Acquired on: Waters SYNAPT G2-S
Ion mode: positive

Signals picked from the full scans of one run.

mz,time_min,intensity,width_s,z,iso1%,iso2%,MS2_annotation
289.1515,8.89,2.9e3,5,-,-,-,
267.1700,8.89,1.1e3,5,-,-,-,
161.0949,8.94,4.4e3,7,-,-,-,
235.1680,8.94,4.1e3,5,-,-,-,
249.1828,8.94,3.0e3,10,1,15,-,
353.2669,8.94,1.7e3,7,-,-,-,
537.2993,8.94,1.7e3,5,-,-,-,
365.1336,8.97,3.0e3,7,-,-,-,
430.3861,9.06,2.2e3,9,-,-,-,
457.2888,9.09,1.2e3,9,1,36,-,
355.2225,9.15,3.2e3,6,-,-,-,
400.3764,9.15,1.4e3,6,-,-,-,
365.1340,9.19,1.5e4,10,1,9,-,
381.1076,9.19,4.1e3,12,-,-,-,
325.2104,9.19,2.7e3,10,-,-,-,
105.0333,9.22,1.1e3,12,-,-,-,
203.1056,9.25,3.7e3,6,-,-,-,
277.1784,9.25,2.6e3,10,-,-,-,
161.0950,9.25,2.1e3,6,-,-,-,
163.0745,9.25,1.9e3,12,-,-,-,
269.2072,9.25,1.5e3,8,-,-,-,
900.7878,9.25,1.3e3,28,-,-,-,
577.2018,9.28,1.4e3,6,-,-,-,
584.3036,9.28,1.3e3,6,-,-,-,
561.2268,9.28,1.2e3,9,-,-,-,
399.2487,9.32,2.6e4,8,1,17,-,C18H40O7P+
496.3373,9.32,1.3e4,6,-,-,-,LPC 16:0; C24H50NO7P [M+H]+
299.1600,9.32,6.7e3,12,-,-,-,
199.0717,9.32,1.7e3,13,-,-,-,
892.5361,9.35,1.3e3,7,1,33,-,
335.1241,9.38,4.1e4,7,1,19,-,
351.0975,9.38,1.4e4,7,1,17,-,
149.0226,9.38,9.9e3,7,1,8,-,
505.1804,9.38,7.1e3,9,1,10,18,
489.2073,9.38,6.7e3,9,1,24,-,
395.2043,9.38,6.4e3,9,-,-,-,
512.2822,9.38,4.2e3,11,1,32,-,
484.2515,9.38,2.0e3,7,-,-,-,
91.0538,9.38,1.8e3,7,-,-,-,
276.0517,9.38,1.7e3,7,-,-,-,
261.0422,9.38,1.7e3,7,-,-,-,
848.5129,9.38,1.5e3,9,1,26,13,
225.1113,9.38,1.4e3,11,-,-,-,
804.4859,9.38,1.2e3,9,-,-,-,
760.4591,9.41,1.2e3,13,-,-,-,
301.1391,9.53,1.2e4,8,1,16,-,
273.1826,9.53,3.1e3,11,-,-,-,
746.5223,9.70,1.6e3,6,-,-,-,
658.4686,9.73,3.8e3,6,-,-,-,
708.5375,9.77,6.8e3,10,1,50,-,
614.4433,9.77,5.6e3,14,1,31,-,
227.1994,9.80,2.1e3,12,-,-,-,
228.2308,9.86,1.5e3,14,-,-,-,
283.2224,9.86,1.1e3,10,-,-,-,
766.5274,9.86,1.1e3,10,-,-,-,
620.1563,9.93,1.2e4,6,1,36,-,
575.0986,9.93,8.2e3,6,1,30,-,
592.1243,9.93,3.2e3,6,-,-,-,
597.0806,9.93,2.2e3,6,-,-,-,
613.0538,9.93,1.8e3,8,-,-,-,
546.3958,9.96,1.1e3,10,1,54,-,
590.4215,9.96,1.1e3,10,-,-,-,
502.3712,10.00,1.1e3,8,1,29,-,
368.4232,10.03,4.9e3,6,-,-,-,
261.2194,10.07,1.5e3,8,-,-,-,
117.0691,10.10,1.3e3,10,-,-,-,
309.2014,10.14,3.2e3,8,-,-,-,
297.2372,10.26,1.5e3,14,-,-,-,
311.2558,10.26,1.2e3,22,-,-,-,
729.3628,10.30,2.9e3,8,-,-,-,
561.4481,10.30,1.6e3,16,1,34,-,
524.3677,10.40,8.9e3,8,1,33,-,
583.4110,10.48,1.6e4,9,1,40,7,
565.4010,10.48,1.2e4,9,1,37,-,
600.4124,10.48,3.3e3,9,1,28,-,
601.4199,10.48,3.0e3,13,-,-,-,
269.0977,10.58,1.6e5,9,1,17,4,
241.0665,10.58,5.3e3,9,-,-,-,
279.2296,10.58,3.3e3,11,-,-,-,
184.0326,10.58,1.1e3,10,-,-,-,
599.4062,10.62,2.6e3,10,-,-,-,
583.4114,10.65,2.4e4,8,1,41,-,
565.4007,10.65,2.1e4,8,1,43,-,
601.4199,10.65,8.0e3,10,1,31,-,
600.4129,10.65,7.5e3,8,-,-,-,
547.3912,10.65,3.3e3,8,-,-,-,
548.3933,10.65,2.1e3,14,-,-,-,
582.4014,10.65,1.5e3,14,-,-,-,
245.2243,10.65,1.5e3,16,-,-,-,
263.2349,10.71,2.0e3,23,1,24,-,
756.5480,10.71,1.4e3,54,1,50,-,
571.4677,10.75,4.8e3,46,1,46,-,
908.7721,10.75,4.3e3,48,1,38,-,
604.5315,10.75,3.8e3,39,1,37,-,
313.2715,10.75,3.5e3,21,-,-,-,
551.4992,10.75,3.2e3,198,-,-,-,
311.2538,10.75,2.6e3,12,-,-,-,
625.5148,10.75,2.4e3,50,1,56,-,
547.4655,10.75,1.5e3,12,-,-,-,
523.4687,10.75,1.4e3,46,-,-,-,
467.3703,10.75,1.2e3,33,1,27,-,
599.4996,10.78,1.1e5,198,1,41,-,
881.7534,10.78,9.7e4,44,1,61,20,C57H100O6 [M+H]+
855.7379,10.78,8.4e4,44,1,60,19,
597.4836,10.78,1.1e4,47,1,42,-,
578.5169,10.78,4.6e3,44,1,31,-,
335.2557,10.78,3.6e3,17,-,-,-,
309.2401,10.78,2.6e3,13,1,23,-,
549.4833,10.78,2.2e3,50,-,-,-,
829.7220,10.78,1.7e3,35,-,-,-,
587.4980,10.78,1.7e3,25,1,42,-,
545.4526,10.78,1.5e3,17,1,24,-,
493.3853,10.78,1.2e3,44,1,30,-,
587.4632,10.82,2.9e4,15,1,41,16,
771.4958,10.82,9.9e3,17,1,43,15,
569.4524,10.82,8.1e3,15,1,45,-,
787.4694,10.82,4.5e3,17,1,49,17,
881.7944,10.82,2.9e3,33,1,63,-,
743.3791,10.86,2.4e3,17,-,-,-,
759.3499,10.86,1.8e3,19,-,-,-,
256.2619,10.89,7.9e3,7,-,-,-,
369.3484,10.89,2.1e3,32,-,-,-,
858.7481,10.93,3.5e3,44,-,-,-,
599.5322,10.93,2.3e3,42,-,-,-,
856.7847,10.93,1.5e3,32,-,-,-,
651.5304,10.93,1.3e3,39,-,-,-,
961.5802,10.97,4.2e3,13,1,55,16,
977.5511,10.97,1.3e3,13,1,53,31,
282.2775,11.04,2.7e3,8,-,-,-,
903.8040,11.08,1.7e3,51,-,-,-,
895.7404,11.08,1.6e3,17,-,-,-,
100.9560,11.13,1.5e3,36,-,-,-,
757.3924,11.17,7.4e4,10,-,-,-,
773.3668,11.17,5.2e4,10,-,-,-,
98.9606,11.17,3.6e3,34,-,-,-,
139.9870,11.17,2.3e3,34,-,-,-,
124.9635,11.17,1.6e3,34,-,-,-,
877.7775,11.17,1.5e3,28,-,-,-,
884.6624,11.17,1.4e3,19,1,56,-,
313.2710,11.21,4.8e3,11,1,24,-,
937.7264,11.21,1.3e3,30,-,-,-,
898.7198,11.21,1.1e3,14,-,-,-,
613.4784,11.24,4.5e5,11,1,42,10,
797.5115,11.24,4.1e5,11,1,47,12,
813.4854,11.24,2.8e5,11,1,47,20,
595.4677,11.24,5.1e4,11,1,40,-,
335.2558,11.24,4.8e4,11,1,21,-,
820.5870,11.24,1.6e4,11,1,51,15,
792.5551,11.24,7.5e3,9,1,43,17,
337.2706,11.24,7.0e3,11,1,21,-,
333.2400,11.24,3.6e3,11,1,26,-,
503.3698,11.24,2.7e3,11,1,32,-,
757.5181,11.24,2.6e3,11,1,51,-,
803.4890,11.24,2.4e3,9,2,87,-,
831.4485,11.24,2.0e3,11,1,50,44,
543.4003,11.24,1.9e3,11,-,-,-,
829.4477,11.24,1.8e3,11,-,-,-,
497.3079,11.24,1.6e3,11,-,-,-,
505.3829,11.24,1.4e3,13,-,-,-,
531.4006,11.24,1.3e3,17,-,-,-,
529.3840,11.24,1.2e3,9,-,-,-,
491.3675,11.24,1.2e3,13,-,-,-,
261.2192,11.28,2.9e3,11,-,-,-,
489.3529,11.28,1.8e3,11,-,-,-,
550.6244,11.35,1.8e4,7,1,40,-,
939.7553,11.35,1.6e3,13,-,-,-,
820.7324,11.35,1.4e3,70,-,-,-,
818.5022,11.35,1.4e3,19,1,65,-,
894.7574,11.35,1.3e3,32,-,-,-,
944.7054,11.35,1.1e3,49,-,-,-,
780.5482,11.39,1.5e4,15,1,45,13,
840.6349,11.39,3.9e3,11,1,63,-,
881.6996,11.39,2.3e3,11,-,-,-,
802.5303,11.39,2.1e3,19,1,50,-,
922.7859,11.39,2.0e3,23,1,69,-,
872.8399,11.39,1.5e3,36,-,-,-,
605.5374,11.39,1.4e3,26,-,-,-,
953.7484,11.39,1.3e3,25,1,90,-,
925.6856,11.39,1.3e3,33,1,49,-,
862.7703,11.39,1.3e3,49,-,-,-,
929.8189,11.39,1.2e3,55,-,-,-,
925.7983,11.43,1.5e4,161,-,-,-,
846.7487,11.43,1.0e4,161,1,61,22,
325.2100,11.43,2.7e3,169,1,17,-,
888.7718,11.43,1.1e3,13,-,-,-,
898.7803,11.46,3.9e5,159,1,60,23,TG 54:5; C57H100O6 [M+NH4]+
872.7646,11.46,3.3e5,161,1,59,17,
926.8081,11.46,2.0e4,120,1,55,17,
899.8269,11.46,7.1e3,127,1,51,15,
951.8128,11.46,3.8e3,147,1,52,-,
871.7330,11.46,2.9e3,70,-,-,-,
319.2605,11.46,2.0e3,10,-,-,-,
896.7445,11.46,1.9e3,23,-,-,-,
938.7345,11.46,1.2e3,28,-,-,-,
983.6871,11.46,1.2e3,44,1,58,-,
696.5355,11.50,1.2e4,10,1,37,-,
736.5275,11.50,9.4e3,10,1,47,-,
903.7802,11.50,4.5e3,106,-,-,-,
752.5022,11.50,3.9e3,10,-,-,-,
583.4098,11.50,3.7e3,12,-,-,-,
